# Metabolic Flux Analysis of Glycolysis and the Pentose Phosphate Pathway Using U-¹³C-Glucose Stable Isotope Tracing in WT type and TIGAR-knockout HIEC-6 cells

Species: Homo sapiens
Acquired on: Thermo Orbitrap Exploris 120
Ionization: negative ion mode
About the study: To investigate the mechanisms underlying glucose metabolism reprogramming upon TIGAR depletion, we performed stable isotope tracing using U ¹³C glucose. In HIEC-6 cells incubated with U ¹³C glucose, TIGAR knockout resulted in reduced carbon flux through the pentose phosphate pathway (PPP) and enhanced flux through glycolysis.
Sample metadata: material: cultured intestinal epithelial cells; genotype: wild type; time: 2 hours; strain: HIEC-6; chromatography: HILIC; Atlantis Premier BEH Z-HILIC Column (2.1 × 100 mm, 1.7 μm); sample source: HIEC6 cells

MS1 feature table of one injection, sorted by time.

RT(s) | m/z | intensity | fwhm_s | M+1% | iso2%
283 | 284.920 | 2.1e5 | 3 | - | -
283 | 239.077 | 6.2e5 | 2 | - | -
283 | 87.009 | 2.2e5 | 2 | - | -
283 | 161.046 | 6.7e5 | 3 | - | -
283 | 462.108 | 4.5e5 | 6 | - | -
283 | 402.087 | 2.8e5 | 2 | - | -
283 | 544.111 | 2.8e5 | 2 | - | -
283 | 566.093 | 2.3e5 | 2 | - | -
283 | 558.215 | 2.0e5 | 2 | - | -
283 | 626.114 | 1.9e5 | 2 | - | -
284 | 343.123 | 1.4e6 | 2 | 16 | -
284 | 199.072 | 1.3e6 | 1 | - | -
284 | 484.090 | 3.0e5 | 2 | - | -
284 | 238.081 | 1.0e6 | 5 | - | -
284 | 701.196 | 3.2e5 | 4 | - | -
284 | 235.979 | 2.1e5 | 10 | - | -
284 | 276.055 | 2.0e5 | 2 | - | -
284 | 619.193 | 7.3e5 | 4 | 24 | -
284 | 493.118 | 3.2e5 | 4 | - | -
284 | 511.107 | 2.8e5 | 3 | - | -
284 | 220.070 | 2.6e5 | 4 | - | -
284 | 783.199 | 2.3e5 | 4 | - | -
285 | 168.989 | 5.5e5 | 9 | - | -
285 | 113.072 | 3.8e5 | 3 | - | -
285 | 477.169 | 2.7e5 | 1 | - | -
285 | 100.933 | 2.6e5 | 2 | - | -
285 | 471.161 | 2.1e5 | 4 | - | -
285 | 537.190 | 1.7e6 | 4 | - | -
285 | 128.035 | 1.0e6 | 3 | - | -
285 | 933.363 | 8.0e5 | 2 | 44 | -
285 | 776.278 | 5.3e5 | 3 | - | -
285 | 699.243 | 4.8e5 | 3 | - | -
285 | 155.083 | 4.8e5 | 2 | - | -
285 | 171.078 | 2.6e5 | 2 | - | -
285 | 512.105 | 2.3e5 | 3 | - | -
285 | 145.062 | 1.6e6 | 4 | - | -
285 | 280.003 | 9.0e5 | 2 | - | -
285 | 242.115 | 8.1e5 | 2 | - | -
285 | 333.038 | 7.4e5 | 4 | - | -
285 | 215.884 | 5.2e5 | 2 | - | -
285 | 155.096 | 3.0e5 | 2 | - | -
285 | 728.213 | 3.0e5 | 2 | - | -
285 | 332.019 | 3.0e5 | 2 | - | -
285 | 729.211 | 2.7e5 | 3 | - | -
285 | 333.043 | 2.4e5 | 4 | - | -
285 | 283.264 | 2.4e5 | 68 | - | -
285 | 858.281 | 2.2e5 | 4 | - | -
285 | 856.328 | 8.5e5 | 2 | 46 | -
285 | 383.168 | 8.1e5 | 2 | - | -
285 | 258.110 | 7.0e5 | 2 | - | -
285 | 334.035 | 6.3e5 | 6 | - | -
285 | 657.198 | 4.9e5 | 3 | - | -
285 | 216.313 | 3.9e5 | 2 | - | -
285 | 109.041 | 2.8e5 | 3 | - | -
285 | 491.130 | 2.1e5 | 3 | - | -
286 | 478.077 | 9.9e5 | 2 | - | -
286 | 199.085 | 7.8e5 | 3 | - | -
286 | 433.205 | 7.0e5 | 2 | - | -
286 | 299.105 | 5.6e5 | 5 | - | -
286 | 757.310 | 4.4e5 | 2 | - | -
286 | 862.348 | 3.1e5 | 2 | - | -
286 | 385.168 | 2.1e5 | 2 | - | -
286 | 651.178 | 1.9e6 | 2 | 23 | 37
286 | 460.155 | 1.7e6 | 3 | 14 | -
286 | 623.260 | 7.3e5 | 3 | - | -
286 | 88.040 | 6.7e5 | 5 | - | -
286 | 380.105 | 5.5e5 | 5 | - | -
286 | 379.149 | 4.6e5 | 2 | - | -
286 | 254.024 | 4.5e5 | 2 | - | -
286 | 216.315 | 3.9e5 | 4 | - | -
286 | 542.158 | 3.3e5 | 4 | - | -
286 | 607.184 | 2.9e5 | 3 | - | -
286 | 659.193 | 2.4e5 | 2 | - | -
286 | 781.246 | 2.2e5 | 3 | - | -
286 | 700.246 | 2.2e5 | 2 | - | -
286 | 88.060 | 2.1e5 | 2 | - | -
286 | 238.977 | 2.0e5 | 2 | - | -
286 | 938.330 | 1.9e5 | 1 | - | -
286 | 466.175 | 4.8e5 | 3 | - | -
286 | 538.194 | 2.8e5 | 3 | - | -
286 | 194.906 | 1.7e6 | 1 | - | -
286 | 114.949 | 8.0e5 | 11 | - | -
286 | 356.017 | 2.2e5 | 5 | - | -
287 | 490.129 | 8.6e5 | 2 | - | -
287 | 274.058 | 5.6e5 | 5 | - | -
287 | 332.040 | 1.4e6 | 6 | - | -
287 | 570.255 | 7.9e5 | 3 | - | -
287 | 191.984 | 6.7e5 | 7 | - | -
287 | 320.084 | 5.1e5 | 2 | - | -
287 | 402.087 | 3.5e5 | 2 | - | -
287 | 271.001 | 3.5e5 | 32 | - | -
287 | 293.176 | 2.1e5 | 1 | - | -
287 | 558.215 | 6.2e5 | 2 | 26 | -
287 | 484.090 | 3.4e5 | 2 | - | -
287 | 142.925 | 2.7e5 | 5 | - | -
287 | 566.093 | 2.1e5 | 2 | - | -
287 | 626.114 | 2.0e5 | 2 | - | -
288 | 544.111 | 2.6e5 | 2 | - | -
288 | 280.104 | 8.7e5 | 3 | 14 | -
288 | 176.895 | 4.8e5 | 1 | - | -
288 | 114.934 | 7.4e5 | 2 | - | -
288 | 131.035 | 2.4e5 | 4 | - | -
288 | 120.032 | 1.9e5 | 4 | - | -
288 | 192.911 | 6.0e5 | 2 | - | -
288 | 317.977 | 4.3e5 | 16 | - | -
288 | 266.909 | 2.0e5 | 5 | - | -
289 | 117.929 | 1.8e6 | 3 | 8 | -
289 | 203.023 | 2.5e5 | 2 | - | -
289 | 154.947 | 2.2e5 | 13 | - | -
289 | 284.920 | 2.1e5 | 4 | - | -
289 | 176.895 | 5.3e5 | 1 | - | -
289 | 88.040 | 2.9e5 | 3 | - | -
289 | 492.175 | 2.8e5 | 3 | 20 | -
290 | 159.939 | 6.3e5 | 2 | - | -
290 | 286.104 | 3.4e5 | 2 | 12 | -
290 | 294.038 | 2.0e5 | 2 | - | -
290 | 663.102 | 2.0e5 | 3 | 23 | -
290 | 242.115 | 5.5e5 | 2 | 11 | -
290 | 208.052 | 5.1e5 | 2 | - | -
290 | 291.063 | 2.0e5 | 2 | - | -
290 | 338.064 | 1.9e6 | 2 | 8 | 5
290 | 311.045 | 1.7e6 | 2 | 9 | 36
290 | 275.068 | 8.4e5 | 3 | 12 | -
290 | 499.096 | 3.3e5 | 3 | 18 | -
290 | 581.099 | 3.1e5 | 3 | 18 | -
291 | 118.927 | 5.1e5 | 24 | - | -
291 | 99.926 | 4.9e5 | 8 | - | -
291 | 203.023 | 2.4e5 | 4 | - | -
291 | 469.029 | 3.7e5 | 15 | 15 | -
291 | 417.093 | 2.1e5 | 3 | - | -
291 | 195.051 | 2.0e5 | 4 | - | -
291 | 192.911 | 9.2e5 | 3 | - | -
291 | 160.936 | 7.0e5 | 3 | - | -
292 | 117.929 | 1.9e6 | 4 | - | -
292 | 236.953 | 1.1e6 | 30 | - | -
292 | 114.934 | 8.4e5 | 2 | - | -
292 | 192.911 | 9.2e5 | 5 | - | -
292 | 98.949 | 3.4e5 | 7 | - | -
292 | 191.984 | 6.9e5 | 6 | - | -
292 | 168.989 | 4.1e5 | 2 | - | -
292 | 118.918 | 3.7e5 | 1 | - | -
292 | 114.934 | 7.7e5 | 1 | - | -
292 | 176.895 | 7.3e5 | 9 | - | -
292 | 387.026 | 6.3e5 | 15 | - | -
292 | 82.954 | 1.9e5 | 1 | - | -
293 | 305.023 | 9.8e5 | 15 | 10 | -
293 | 223.020 | 6.2e5 | 15 | 8 | -
293 | 316.979 | 2.5e5 | 29 | 9 | 37
293 | 410.987 | 2.2e5 | 14 | - | -
293 | 88.040 | 2.7e5 | 22 | - | -
293 | 656.997 | 1.9e5 | 11 | 19 | -
293 | 563.986 | 1.9e5 | 15 | - | -
294 | 480.985 | 4.1e5 | 15 | - | -
294 | 99.926 | 3.8e5 | 4 | - | -
294 | 399.980 | 3.4e5 | 16 | - | -
294 | 114.934 | 7.5e5 | 2 | - | -
294 | 120.032 | 2.2e5 | 34 | - | -
294 | 160.936 | 3.9e5 | 1 | - | -
294 | 551.032 | 3.0e5 | 15 | - | -
295 | 168.989 | 4.6e5 | 2 | - | -
295 | 131.035 | 4.2e5 | 2 | - | -
295 | 633.035 | 2.0e5 | 14 | - | -
295 | 116.972 | 5.5e5 | 4 | - | -
295 | 117.929 | 1.6e6 | 4 | - | -
296 | 136.892 | 1.0e6 | 2 | - | -
296 | 191.984 | 7.0e5 | 5 | - | -
296 | 193.065 | 5.5e5 | 3 | 7 | -
296 | 398.982 | 2.6e5 | 15 | - | -
296 | 236.971 | 1.5e6 | 47 | - | -
297 | 192.911 | 8.8e5 | 5 | - | -
298 | 114.934 | 7.6e5 | 7 | - | -
298 | 99.926 | 3.1e5 | 2 | - | -
298 | 168.989 | 4.2e5 | 2 | - | -
298 | 192.912 | 7.5e5 | 2 | - | -
298 | 117.929 | 1.6e6 | 2 | - | -
298 | 135.895 | 4.6e5 | 11 | - | -
299 | 118.918 | 5.1e5 | 1 | - | -
299 | 481.983 | 6.4e5 | 15 | - | -
299 | 116.972 | 5.8e5 | 3 | - | -
301 | 118.970 | 2.0e5 | 30 | - | -
301 | 117.929 | 1.5e6 | 1 | - | -
302 | 140.012 | 3.4e5 | 1 | - | -
302 | 152.996 | 2.4e5 | 1 | - | -
302 | 191.984 | 6.9e5 | 4 | - | -
302 | 266.909 | 3.5e5 | 3 | - | -
302 | 136.892 | 1.7e6 | 11 | - | -
302 | 103.004 | 2.6e5 | 3 | - | -
302 | 137.892 | 2.3e5 | 15 | - | -
302 | 296.052 | 1.1e6 | 3 | 8 | -
302 | 216.099 | 5.6e5 | 3 | 12 | -
302 | 78.959 | 4.4e5 | 3 | - | -
302 | 330.987 | 3.0e5 | 3 | 13 | -
302 | 132.900 | 2.9e5 | 10 | - | -
302 | 378.055 | 2.9e5 | 3 | - | -
302 | 272.007 | 2.7e5 | 2 | - | -
302 | 114.056 | 2.6e5 | 2 | - | -
302 | 542.061 | 2.5e5 | 3 | 15 | -
302 | 615.093 | 2.3e5 | 2 | - | -
302 | 185.057 | 2.3e5 | 2 | - | -
303 | 451.086 | 1.3e6 | 2 | 11 | 4
